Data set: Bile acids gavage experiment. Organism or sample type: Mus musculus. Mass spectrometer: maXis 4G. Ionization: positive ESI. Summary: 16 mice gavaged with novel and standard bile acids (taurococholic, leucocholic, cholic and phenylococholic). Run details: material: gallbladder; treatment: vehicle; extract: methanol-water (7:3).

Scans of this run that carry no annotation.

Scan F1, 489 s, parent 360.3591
- 91.0552 1.000
- 92.0580 0.077
- 268.2986 0.904
- 269.3025 0.166
- 360.3575 0.268

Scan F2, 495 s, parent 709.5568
- 184.0726 0.150
- 353.2652 1.000
- 354.2697 0.197
- 379.2809 0.898
- 380.2862 0.186

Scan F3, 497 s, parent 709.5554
- 184.0728 0.068
- 353.2650 1.000
- 354.2672 0.256
- 379.2801 0.732
- 380.2842 0.176

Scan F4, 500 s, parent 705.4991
- 125.0014 0.041
- 184.0739 0.889
- 185.0727 0.083
- 186.0854 0.067
- 267.1126 0.040
- 349.2102 1.000
- 350.2094 0.232
- 351.2115 0.073
- 353.1497 0.056
- 353.2660 0.441
- 379.2774 0.259
- 383.1657 0.044

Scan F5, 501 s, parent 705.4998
- 184.0715 1.000
- 185.0774 0.172
- 186.0730 0.050
- 255.1185 0.049
- 349.2072 0.562
- 350.2086 0.153
- 353.2588 0.073
- 379.2822 0.172

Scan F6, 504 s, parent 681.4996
- 184.0721 0.314
- 185.0772 0.046
- 325.1578 0.069
- 325.2075 1.000
- 326.2100 0.146

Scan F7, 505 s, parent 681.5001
- 123.1143 0.047
- 184.0726 0.661
- 185.0726 0.074
- 323.1480 0.142
- 325.1299 0.044
- 325.2108 1.000
- 326.2135 0.178
- 327.2176 0.068
- 343.2227 0.043
- 379.2788 0.046

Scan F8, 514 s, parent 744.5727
- 99.0451 0.050
- 103.0801 0.056
- 123.1119 0.050
- 133.0856 0.202
- 146.9773 0.136
- 161.1159 0.050
- 184.0713 1.000
- 205.1419 0.108
- 257.1319 0.059
- 280.8990 0.051
- 417.2637 0.058
- 524.7702 0.054
- 537.5018 0.072
- 603.5323 0.102

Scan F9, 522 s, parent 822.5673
- 83.0502 0.073
- 133.0828 0.112
- 135.0076 0.111
- 137.1258 0.065
- 147.1082 0.063
- 177.1082 0.128
- 184.0734 1.000
- 184.8897 0.061
- 213.1075 0.061
- 389.2022 0.076
- 519.2918 0.070
- 638.8264 0.085
- 689.0747 0.066
- 820.5614 0.085

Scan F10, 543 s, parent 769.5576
- 89.0592 0.083
- 133.0887 0.255
- 147.1028 0.121
- 169.0971 0.049
- 177.1128 0.055
- 184.0728 1.000
- 185.0764 0.123
- 191.1066 0.056
- 191.1262 0.093
- 219.2123 0.049
- 267.1691 0.069
- 270.9750 0.055
- 295.2030 0.051
- 519.3163 0.065

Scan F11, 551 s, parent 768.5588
- 120.9698 0.068
- 129.0873 0.068
- 133.0875 0.169
- 145.1237 0.089
- 146.9833 0.078
- 147.0999 0.109
- 177.1111 0.108
- 184.0709 1.000
- 185.0737 0.100
- 191.1350 0.145
- 213.1087 0.119
- 226.9502 0.112
- 627.5353 0.098
- 628.5528 0.127

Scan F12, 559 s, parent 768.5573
- 103.0749 0.089
- 133.0848 0.125
- 158.9688 0.135
- 164.0095 0.117
- 178.1022 0.103
- 184.0714 1.000
- 191.1245 0.090
- 205.1453 0.134
- 226.9498 0.108
- 227.1255 0.102
- 433.2692 0.088
- 627.5352 0.107
- 628.5237 0.135
- 709.4792 0.151

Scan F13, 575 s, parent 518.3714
- 249.0681 0.077
- 251.0605 0.046
- 305.1320 0.232
- 361.1924 1.000
- 362.1928 0.340
- 417.2532 0.374
- 418.2489 0.115
- 473.3186 0.128
- 474.3160 0.089

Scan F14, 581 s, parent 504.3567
- 123.0836 0.068
- 175.0338 0.046
- 184.8687 0.047
- 184.8888 0.142
- 235.0528 0.323
- 291.1103 0.508
- 292.1145 0.129
- 347.1736 1.000
- 348.1796 0.232
- 403.2409 0.075
- 404.2480 0.067

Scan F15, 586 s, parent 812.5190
- 133.0850 0.221
- 146.9837 0.245
- 147.1003 0.203
- 164.0049 0.134
- 184.0725 1.000
- 191.1266 0.206
- 199.0920 0.190
- 219.1551 0.088
- 221.1373 0.114
- 226.9565 0.105
- 249.1646 0.107
- 671.5125 0.148
- 769.4582 0.080
- 812.5111 0.111

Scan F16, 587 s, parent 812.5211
- 89.0608 0.107
- 103.0767 0.084
- 133.0858 0.141
- 146.9823 0.061
- 159.1353 0.051
- 164.0102 0.153
- 184.0727 1.000
- 185.0749 0.056
- 191.1303 0.080
- 205.1408 0.097
- 226.9525 0.065
- 270.9819 0.051
- 671.4918 0.099
- 672.5078 0.053

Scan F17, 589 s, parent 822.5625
- 133.0849 0.138
- 147.1015 0.145
- 149.1107 0.076
- 177.1127 0.077
- 184.0732 1.000
- 185.0743 0.110
- 191.1296 0.227
- 193.1236 0.078
- 194.1204 0.076
- 199.0954 0.102
- 213.1068 0.273
- 226.9518 0.094
- 257.1330 0.082
- 365.1896 0.125

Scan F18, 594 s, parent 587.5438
- 91.0530 0.062
- 135.0031 0.381
- 160.0004 0.063
- 204.9940 0.055
- 213.0986 0.064
- 216.9194 0.123
- 244.9799 0.087
- 270.9804 0.063
- 314.9936 0.055
- 391.2880 0.063
- 417.3665 0.062
- 529.4540 0.072
- 585.4537 0.062
- 587.5502 1.000

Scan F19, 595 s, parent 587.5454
- 135.0022 0.142
- 163.0727 0.046
- 184.8954 0.045
- 195.0595 0.053
- 197.0795 0.053
- 199.0945 0.048
- 200.9508 0.056
- 216.9204 0.057
- 223.0910 0.062
- 226.9476 0.072
- 264.2610 0.047
- 277.2429 0.046
- 295.1607 0.046
- 587.5414 1.000

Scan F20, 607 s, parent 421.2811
- 209.0590 0.056
- 235.0943 0.041
- 251.0811 1.000
- 252.0866 0.124
- 278.1047 0.058
- 308.1484 0.066
- 309.1545 0.090
- 321.1552 0.336
- 322.1557 0.067
- 350.1991 0.093

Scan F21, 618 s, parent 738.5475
- 109.1028 0.079
- 158.9629 0.062
- 159.1040 0.060
- 184.0722 0.083
- 213.1081 0.051
- 217.0362 0.052
- 226.9492 0.074
- 233.1865 0.057
- 270.9769 0.117
- 331.1777 0.049
- 353.8308 0.058
- 379.2370 0.051
- 536.9902 0.069
- 738.5466 1.000

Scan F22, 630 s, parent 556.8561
- 123.0426 0.231
- 142.1752 0.204
- 151.1458 0.226
- 158.9622 0.193
- 194.0828 0.190
- 200.9614 0.256
- 211.1382 0.187
- 212.1398 0.226
- 216.9205 1.000
- 223.0936 0.201
- 226.9465 0.829
- 297.1638 0.179
- 375.1371 0.196
- 555.3026 0.187

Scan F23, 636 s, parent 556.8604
- 90.9786 0.181
- 123.0411 0.193
- 135.0030 0.250
- 158.9648 0.419
- 181.0833 0.126
- 197.0776 0.110
- 200.9549 0.092
- 216.9197 0.595
- 218.9187 0.242
- 223.0930 0.100
- 226.9500 1.000
- 237.1098 0.148
- 262.2540 0.117
- 351.1759 0.092

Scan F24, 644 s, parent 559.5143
- 90.9758 0.070
- 109.0988 0.051
- 139.0201 0.047
- 150.0138 0.047
- 158.9627 0.140
- 163.0408 0.047
- 176.0753 0.046
- 177.1213 0.052
- 203.0267 0.049
- 216.9213 0.053
- 218.9231 0.060
- 287.1612 0.056
- 557.2698 0.051
- 559.5098 1.000

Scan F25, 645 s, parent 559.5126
- 90.9801 0.083
- 100.1088 0.043
- 123.0432 0.070
- 137.0550 0.044
- 158.9605 0.158
- 181.0788 0.065
- 200.9456 0.060
- 218.9221 0.111
- 263.0873 0.044
- 269.1483 0.049
- 295.1125 0.046
- 425.2076 0.052
- 501.3487 0.047
- 559.5128 1.000

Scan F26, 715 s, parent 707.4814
- 90.9790 0.112
- 251.1281 0.047
- 253.1035 0.041
- 293.1380 0.047
- 359.2673 0.048
- 495.2654 0.145
- 551.3254 0.113
- 552.3241 0.061
- 607.3926 0.094
- 608.3934 0.040
- 639.4926 1.000
- 640.4993 0.298
- 641.5029 0.071
- 663.4451 0.091

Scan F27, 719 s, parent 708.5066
- 439.2064 0.108
- 495.2668 0.508
- 496.2704 0.210
- 551.3253 0.808
- 552.3292 0.306
- 553.3335 0.125
- 607.3878 1.000
- 608.3923 0.456
- 609.3868 0.150
- 639.4968 0.391
- 640.4994 0.193
- 663.4512 0.517
- 664.4553 0.288
- 665.4670 0.066

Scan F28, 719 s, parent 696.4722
- 90.9746 0.073
- 97.0704 0.064
- 103.0115 0.065
- 135.0023 0.058
- 148.9781 0.060
- 152.9728 0.057
- 181.0793 0.116
- 226.9529 0.123
- 307.1029 0.077
- 331.1892 0.112
- 551.8327 0.058
- 560.5031 1.000
- 561.5051 0.304
- 562.5098 0.058

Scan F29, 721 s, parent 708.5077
- 439.1970 0.078
- 495.2646 0.709
- 496.2690 0.218
- 551.3264 0.944
- 552.3321 0.397
- 553.3355 0.068
- 607.3904 1.000
- 608.3939 0.352
- 609.3958 0.086
- 639.4923 0.091
- 640.5022 0.044
- 663.4531 0.600
- 664.4559 0.291
- 665.4662 0.068

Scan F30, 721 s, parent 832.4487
- 158.9654 0.194
- 226.9510 1.000
- 227.9537 0.070
- 294.9315 0.081
- 560.4964 0.185
- 561.5046 0.051

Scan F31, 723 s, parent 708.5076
- 439.2000 0.097
- 495.2641 0.646
- 496.2682 0.182
- 551.3268 1.000
- 552.3303 0.368
- 553.3306 0.070
- 607.3887 0.897
- 608.3926 0.382
- 609.3957 0.077
- 663.4537 0.687
- 664.4553 0.269
- 665.4604 0.068

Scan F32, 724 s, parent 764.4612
- 90.9752 0.257
- 101.0728 0.243
- 102.1289 0.170
- 158.9651 0.692
- 191.0288 0.047
- 223.0952 0.047
- 226.9494 1.000
- 229.0027 0.056
- 235.1300 0.058
- 261.0188 0.044
- 317.2114 0.049
- 560.5077 0.161
- 561.4805 0.053
- 561.5124 0.056

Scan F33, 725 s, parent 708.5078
- 439.1998 0.058
- 495.2637 0.590
- 496.2680 0.165
- 551.3266 0.992
- 552.3300 0.327
- 553.3320 0.073
- 607.3903 1.000
- 608.3934 0.398
- 609.3949 0.096
- 663.4525 0.729
- 664.4560 0.379
- 665.4590 0.079

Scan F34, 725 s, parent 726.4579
- 685.4343 1.000
- 686.4374 0.439
- 687.4404 0.107

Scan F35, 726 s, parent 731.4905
- 173.0196 0.050
- 191.0322 0.062
- 226.9557 0.047
- 560.4335 0.044
- 560.4943 0.052
- 607.3828 0.042
- 686.4360 0.619
- 687.4388 1.000
- 688.4437 0.312

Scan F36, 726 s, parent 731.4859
- 137.0935 0.057
- 158.9670 0.062
- 209.0900 0.060
- 332.1591 0.064
- 387.1963 0.059
- 419.2229 0.061
- 560.4931 0.070
- 561.5030 0.065
- 685.4061 0.061
- 686.4459 0.728
- 687.4391 1.000
- 688.4418 0.262
- 689.4471 0.082
- 729.3714 0.071

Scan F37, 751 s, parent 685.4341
- 137.0598 0.073
- 138.0606 0.045
- 158.9579 0.047
- 177.1171 0.053
- 197.0745 0.074
- 221.0381 0.060
- 237.1037 0.077
- 270.9800 0.058
- 279.1161 0.051
- 283.1185 0.042
- 385.0581 0.047
- 615.4880 0.177
- 616.4868 0.086
- 685.4343 1.000

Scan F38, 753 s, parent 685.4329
- 90.9781 0.091
- 111.1159 0.051
- 165.0528 0.070
- 175.0311 0.087
- 191.0636 0.056
- 209.0792 0.147
- 309.1683 0.056
- 385.1905 0.054
- 539.4912 0.050
- 552.2782 0.053
- 615.4918 0.266
- 616.4921 0.182
- 617.4794 0.055
- 685.4329 1.000

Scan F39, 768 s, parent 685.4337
- 95.0439 0.059
- 153.0548 0.061
- 179.0675 0.099
- 209.0844 0.064
- 237.1091 0.088
- 281.1415 0.071
- 323.1384 0.080
- 351.1877 0.057
- 615.4919 0.811
- 616.4317 0.099
- 616.4897 0.463
- 616.5595 0.063
- 617.4951 0.178
- 685.4384 1.000

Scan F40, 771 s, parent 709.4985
- 123.1253 0.053
- 139.0725 0.047
- 439.2136 0.059
- 495.2579 0.176
- 551.3290 0.211
- 552.3198 0.053
- 607.3731 0.165
- 608.3945 0.075
- 641.4529 0.082
- 641.5040 1.000
- 642.5107 0.481
- 643.5009 0.107
- 663.4477 0.101
- 664.4400 0.050

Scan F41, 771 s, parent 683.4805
- 123.0459 0.060
- 217.0848 0.054
- 238.0488 0.061
- 247.0896 0.121
- 293.1346 0.059
- 310.1183 0.056
- 341.2124 0.072
- 383.2163 0.060
- 421.9366 0.055
- 527.2754 0.060
- 615.4879 1.000
- 616.4366 0.057
- 616.5001 0.580
- 617.5074 0.068

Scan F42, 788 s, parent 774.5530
- 120.9683 0.052
- 145.9925 0.041
- 164.0073 0.134
- 184.0710 1.000
- 200.9456 0.052
- 226.9503 0.048
- 633.5302 0.058
- 731.4887 0.113
- 772.5551 0.043

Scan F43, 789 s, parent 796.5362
- 150.1294 0.049
- 167.9754 0.075
- 184.0711 1.000
- 269.1386 0.075
- 299.1086 0.052
- 310.2947 0.054
- 354.2209 0.066
- 372.2355 0.055
- 613.4735 0.070
- 614.4864 0.054
- 737.4652 0.160
- 738.4714 0.104
- 794.5623 0.052
- 796.5255 0.282

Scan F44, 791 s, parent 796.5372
- 164.0094 0.045
- 167.9787 0.065
- 184.0731 1.000
- 185.0742 0.076
- 200.9542 0.066
- 216.9432 0.045
- 613.4852 0.131
- 651.5130 0.046
- 737.4718 0.113
- 738.4706 0.060
- 796.5480 0.219

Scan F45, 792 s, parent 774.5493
- 158.9637 0.044
- 164.0067 0.054
- 184.0726 1.000
- 185.0731 0.059
- 200.9507 0.127
- 226.9531 0.133
- 362.9315 0.043
- 404.9239 0.049
- 436.8724 0.047
- 731.4899 0.047
- 732.5004 0.053
- 774.5410 0.056

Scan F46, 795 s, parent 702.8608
- 158.9624 0.104
- 226.9509 1.000
- 227.9529 0.042
- 294.9370 0.043
- 362.9247 0.134
- 430.9117 0.081

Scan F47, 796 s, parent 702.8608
- 158.9645 0.138
- 226.9506 1.000
- 227.9534 0.061
- 294.9352 0.047
- 362.9239 0.173
- 430.9172 0.049

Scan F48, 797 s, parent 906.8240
- 90.9763 0.058
- 158.9662 0.222
- 226.9508 1.000
- 252.1326 0.062
- 294.9406 0.205
- 362.9278 0.521
- 430.9120 0.525
- 498.8994 0.309
- 566.8848 0.189
- 582.8868 0.072
- 634.8787 0.088
- 702.4374 0.054
- 770.8576 0.080
- 836.6194 0.064

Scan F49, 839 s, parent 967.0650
- 678.8416 0.051
- 814.8605 0.059
- 895.5432 0.072
- 921.9037 0.074
- 922.0112 1.000
- 922.6535 0.069
- 923.0301 0.212
- 924.0084 0.102
